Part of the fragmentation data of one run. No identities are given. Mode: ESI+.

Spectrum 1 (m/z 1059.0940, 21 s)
65.9934   6
106.1184   7
121.0613   79
136.0542   10
138.0873   100
139.0843   8
241.0732   7
911.5466   6
922.0071   40
923.0026   10

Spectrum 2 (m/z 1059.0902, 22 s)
103.0506   7
121.0599   70
121.1181   7
138.0035   9
138.0865   100
185.0573   6
630.7868   7
702.8441   7
922.0101   46
923.0184   12

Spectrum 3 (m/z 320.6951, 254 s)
123.1102   14
130.0508   13
159.0607   13
202.1063   18
216.1180   15
217.1584   14
233.1061   13
233.1869   100
234.1878   26
299.1861   14

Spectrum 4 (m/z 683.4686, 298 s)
164.9128   9
181.1413   9
337.9225   9
342.1047   10
353.2301   100
353.9227   9
354.2338   37
376.2727   9
405.1595   10
545.2654   10

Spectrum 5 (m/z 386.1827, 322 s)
95.0805   15
101.0187   15
105.0665   13
158.1172   13
217.1524   33
233.1897   100
234.1910   24
258.0571   15
284.1902   13
324.2222   13

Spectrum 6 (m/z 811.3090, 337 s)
196.9772   11
409.1571   23
424.1625   11
424.2240   9
425.1355   100
425.2195   10
426.1375   35
427.1392   31
748.0380   13
791.0453   10

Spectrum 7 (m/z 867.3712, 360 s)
234.1089   2
437.1866   8
438.1901   3
453.1679   100
454.1697   35
455.1664   16
456.1816   2
459.1845   3
577.1180   3
688.9854   2

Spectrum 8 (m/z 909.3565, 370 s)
130.9798   10
140.9642   12
437.1917   100
438.1977   40
439.2011   18
491.1329   36
492.1253   16
493.1668   10
495.1522   35
499.1664   19

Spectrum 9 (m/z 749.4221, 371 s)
119.0811   8
138.0925   6
149.0740   6
198.8789   6
412.1673   6
416.2131   18
437.1942   100
438.1977   38
439.1972   7
484.9142   6

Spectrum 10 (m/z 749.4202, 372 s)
335.2194   13
336.2213   5
415.2123   6
425.8919   6
437.1926   100
438.1976   26
439.2024   8
440.2041   9
491.3218   6
511.1382   6

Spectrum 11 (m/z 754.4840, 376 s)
104.1028   11
129.1005   11
184.0745   11
202.0988   10
204.0875   11
207.9966   11
230.0540   10
410.1396   11
437.1935   100
438.1958   50

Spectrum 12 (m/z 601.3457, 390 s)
93.9999   2
282.2772   5
322.2708   11
323.1589   100
323.2765   7
324.1625   22
325.1620   6
339.2909   4
341.1667   3
537.4672   2

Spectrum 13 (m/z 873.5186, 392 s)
104.1009   9
282.2766   10
335.1546   8
353.1628   11
368.1119   9
539.2642   18
542.3268   13
595.3319   100
596.3336   47
597.3290   21

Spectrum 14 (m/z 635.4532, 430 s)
243.0874   16
317.2133   21
335.2150   19
337.2057   70
339.1885   62
340.1947   13
343.2230   15
352.1805   19
355.2122   100
356.2147   18

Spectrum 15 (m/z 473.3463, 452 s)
134.0854   16
181.0520   18
205.0856   16
217.0299   18
265.1657   27
282.1750   16
329.0939   17
353.2535   19
362.1522   24
473.3483   100

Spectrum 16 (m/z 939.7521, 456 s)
339.2193   4
341.2044   19
342.2110   6
345.2390   15
357.2285   6
375.2384   4
636.4584   4
639.4862   100
640.4897   43
641.4900   7

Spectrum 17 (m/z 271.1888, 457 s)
81.0278   18
99.0383   100
100.0442   11
102.9176   10
107.0770   9
171.0963   13
186.0947   10
225.1060   9
230.1392   14
245.1055   10

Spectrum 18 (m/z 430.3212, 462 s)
95.0843   19
108.0832   16
112.9946   19
144.0778   20
189.0842   18
232.2028   17
243.8747   16
347.1748   17
410.2943   19
430.3234   100

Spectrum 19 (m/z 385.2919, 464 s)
97.0601   11
109.0598   17
123.0586   11
123.1160   13
130.0601   9
143.1226   11
154.0542   9
181.0480   22
324.3254   32
385.2899   100

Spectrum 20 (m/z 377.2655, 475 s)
93.0676   63
124.9982   66
129.1662   68
143.1061   68
167.0848   75
182.0851   100
184.0665   91
194.0939   66
315.2759   68
325.2003   74

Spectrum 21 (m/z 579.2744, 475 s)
106.0634   6
251.0919   11
337.2105   6
347.1395   6
378.2923   7
520.2995   10
562.2523   9
576.4103   9
577.4459   7
579.2762   100

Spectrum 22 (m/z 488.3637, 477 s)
132.0971   39
136.9224   22
173.1331   25
189.0515   24
215.9935   27
237.1300   25
338.2003   23
370.8517   26
426.2587   22
488.3624   100

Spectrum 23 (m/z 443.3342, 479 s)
120.9070   6
121.0557   5
138.1743   5
162.1268   8
190.1190   8
211.0959   5
261.1306   5
329.1300   5
379.2321   6
443.3352   100

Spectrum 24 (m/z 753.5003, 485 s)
168.0627   6
184.0721   15
264.2648   7
388.2437   100
389.2493   38
390.2532   13
544.3331   8
574.0526   8
609.5182   7
613.5623   7

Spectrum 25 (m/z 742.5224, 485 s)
87.0947   7
124.0088   7
184.0707   28
217.1052   9
304.0165   7
388.2453   100
389.2482   29
389.3029   8
390.2477   9
603.5292   10

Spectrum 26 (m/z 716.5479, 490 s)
133.0820   53
184.0714   100
309.1872   19
377.2677   18
441.3285   16
505.3123   18
575.5001   31
576.5455   17
577.5137   39
578.5157   16

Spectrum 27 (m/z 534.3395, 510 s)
119.0844   7
184.0725   9
211.0295   6
222.1115   10
264.2635   8
366.1524   7
422.2149   41
423.2192   14
478.2786   8
534.3395   100

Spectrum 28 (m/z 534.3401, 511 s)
111.1133   5
222.1075   5
223.1114   4
236.2093   4
366.1532   6
422.2137   30
423.2180   8
478.2716   6
479.2683   6
534.3383   100

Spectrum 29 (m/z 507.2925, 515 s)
133.0612   42
151.0709   60
179.0678   40
197.0785   100
198.0825   27
253.1437   31
335.1418   29
395.1715   32
447.2683   32
507.2963   64

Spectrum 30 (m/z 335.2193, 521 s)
93.0253   9
114.9642   11
140.0265   9
150.0150   9
168.0246   100
169.0279   12
184.0709   12
222.1070   9
225.1331   11
293.1420   11

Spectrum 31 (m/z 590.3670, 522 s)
184.0688   22
223.0960   42
234.1450   28
262.1457   32
279.1588   22
280.1545   38
478.2426   24
530.3459   100
588.3490   34
590.3672   68

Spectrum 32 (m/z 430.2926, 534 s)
121.0583   11
123.0822   6
137.0409   6
181.0502   7
195.0637   13
195.1317   8
318.1666   45
320.1828   7
375.3629   6
430.2932   100

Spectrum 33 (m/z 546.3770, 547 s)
207.0646   30
225.0719   48
226.0755   19
322.1667   38
378.2288   19
434.2509   28
435.2547   18
489.3175   27
544.3690   25
546.3787   100

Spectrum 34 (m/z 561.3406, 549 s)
195.0960   18
221.0810   22
393.2215   19
448.2699   21
448.2755   29
449.2168   32
451.2304   31
558.3823   27
559.3717   42
561.3389   100

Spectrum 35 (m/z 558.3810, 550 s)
193.0859   23
221.0784   17
239.0901   61
240.0939   23
257.0979   35
280.0922   19
336.1467   18
446.2492   41
448.2666   30
558.3774   100

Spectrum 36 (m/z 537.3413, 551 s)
167.0661   25
175.0385   23
181.0543   26
195.0640   31
209.1137   23
236.1262   39
423.1961   24
535.3256   78
535.4484   24
537.3381   100

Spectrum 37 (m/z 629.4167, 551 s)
130.0897   14
269.0983   14
321.2549   14
334.1297   16
335.2190   14
417.2722   26
517.2853   24
517.3220   15
518.2774   23
629.4128   100

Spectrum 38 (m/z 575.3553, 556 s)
233.0806   14
251.0885   43
291.0790   28
403.2108   27
462.2804   12
463.2321   30
464.2304   14
515.3353   25
572.3783   13
575.3561   100

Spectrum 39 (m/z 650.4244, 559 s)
264.2664   22
266.2091   19
305.1448   23
312.2194   17
396.2725   33
397.2774   20
435.2848   17
569.4315   17
590.4021   100
650.4270   65

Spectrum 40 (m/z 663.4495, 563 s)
93.0637   18
267.0825   20
313.2672   18
383.1367   18
495.2637   57
496.2807   23
502.5017   20
551.3299   30
660.4496   18
661.3924   100

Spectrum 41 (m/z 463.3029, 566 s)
93.0656   6
154.0543   7
200.1257   7
314.0240   8
319.2626   7
326.3160   10
351.1787   24
460.3377   7
461.3729   7
463.3037   100

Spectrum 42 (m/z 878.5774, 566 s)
415.1758   78
471.2353   100
472.2373   35
527.3005   83
528.3071   39
581.2430   73
582.2383   44
583.3617   30
637.3000   78
675.3569   36

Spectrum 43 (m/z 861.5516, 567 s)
184.0720   46
415.1760   100
416.1785   22
471.2387   79
472.2430   22
527.3001   89
528.3077   43
563.2289   25
581.2353   26
637.3013   21

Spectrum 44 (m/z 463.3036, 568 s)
93.0770   3
141.0539   4
157.0438   4
183.0699   3
259.1086   4
336.1997   4
351.1771   31
352.1833   8
460.3182   5
463.3026   100

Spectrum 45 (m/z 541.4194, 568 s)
101.0645   37
183.0626   28
190.1202   45
192.1347   31
207.0620   33
225.0728   72
236.1265   27
262.1075   33
264.1214   100
432.2325   30

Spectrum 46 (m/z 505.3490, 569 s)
91.0475   14
119.9991   14
125.0223   14
172.9839   14
177.1607   13
229.1443   13
262.0768   13
393.2180   28
503.3257   17
505.3470   100

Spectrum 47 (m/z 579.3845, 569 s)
101.0672   17
126.0558   15
137.1316   14
207.2032   15
353.1131   15
465.2486   21
492.3574   17
515.1860   15
577.3749   25
579.3853   100

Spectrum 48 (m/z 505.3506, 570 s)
221.2014   11
279.0737   10
313.2705   12
319.2198   12
391.2125   15
392.2047   19
393.2207   26
394.2274   16
503.3326   29
505.3484   100

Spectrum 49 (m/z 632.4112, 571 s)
248.1222   29
251.0911   23
251.1224   21
266.1373   33
293.1717   50
355.0899   27
460.2659   23
518.2895   21
630.4043   39
632.4090   100

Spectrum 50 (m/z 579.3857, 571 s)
83.0446   14
138.0575   15
187.1458   16
205.0885   16
214.0754   15
238.1054   100
267.0881   15
302.1337   18
576.4518   18
577.3782   98

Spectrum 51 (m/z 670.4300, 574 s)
207.0947   19
235.0959   20
261.0785   20
279.0859   100
280.0881   22
297.0926   30
298.1003   23
325.2739   28
610.4026   17
670.4267   45

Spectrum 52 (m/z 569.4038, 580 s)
118.0817   43
153.0510   36
163.0705   53
181.0475   80
191.0694   20
205.0849   23
207.0618   68
209.0799   20
235.0601   47
253.0697   100

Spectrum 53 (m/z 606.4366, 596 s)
235.1316   41
258.1454   36
261.1235   21
276.1576   100
277.1609   24
322.1643   67
323.1705   17
336.1817   51
434.2893   52
606.4365   49

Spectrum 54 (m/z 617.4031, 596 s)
153.0984   12
231.0865   10
251.1206   10
332.1373   10
505.2750   36
596.5432   10
615.3939   11
615.4677   14
615.5709   11
617.4009   100

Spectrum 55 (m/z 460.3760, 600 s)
107.9614   13
109.0610   13
121.0601   13
148.1096   14
149.0911   14
222.1662   14
418.3290   44
419.2390   13
419.3298   25
460.3745   100

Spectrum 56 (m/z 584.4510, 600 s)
128.0674   27
156.0621   100
184.0558   40
202.0681   56
211.0561   41
230.1437   27
240.1251   22
314.1952   24
342.2603   27
370.2558   23

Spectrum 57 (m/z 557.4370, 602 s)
109.0653   12
181.0505   10
181.1147   9
218.1199   9
254.1383   10
298.0912   9
372.2697   10
388.2352   9
519.0883   9
557.4402   100

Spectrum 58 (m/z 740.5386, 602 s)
146.9822   28
164.0054   23
184.0702   69
185.0741   25
379.2242   33
491.3489   72
552.3771   27
663.4955   100
664.4968   30
685.4741   26

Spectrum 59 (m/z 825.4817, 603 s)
104.1010   18
164.0054   22
184.0716   100
206.0491   16
305.9804   65
306.9759   12
687.6193   13
707.5811   12
766.5938   14
825.4859   24

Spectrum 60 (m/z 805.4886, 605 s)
184.0710   20
415.1736   100
416.1824   39
471.2373   57
472.2434   24
527.2999   62
528.3059   34
563.2278   23
619.2845   16
675.3549   24

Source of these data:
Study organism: Homo sapiens
Instrument: maXis
Preparation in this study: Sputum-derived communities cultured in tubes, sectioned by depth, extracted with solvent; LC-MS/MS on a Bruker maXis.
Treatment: untreated
Material: sputum culture section
Dataset: 3D WinCF Tubes
Accession: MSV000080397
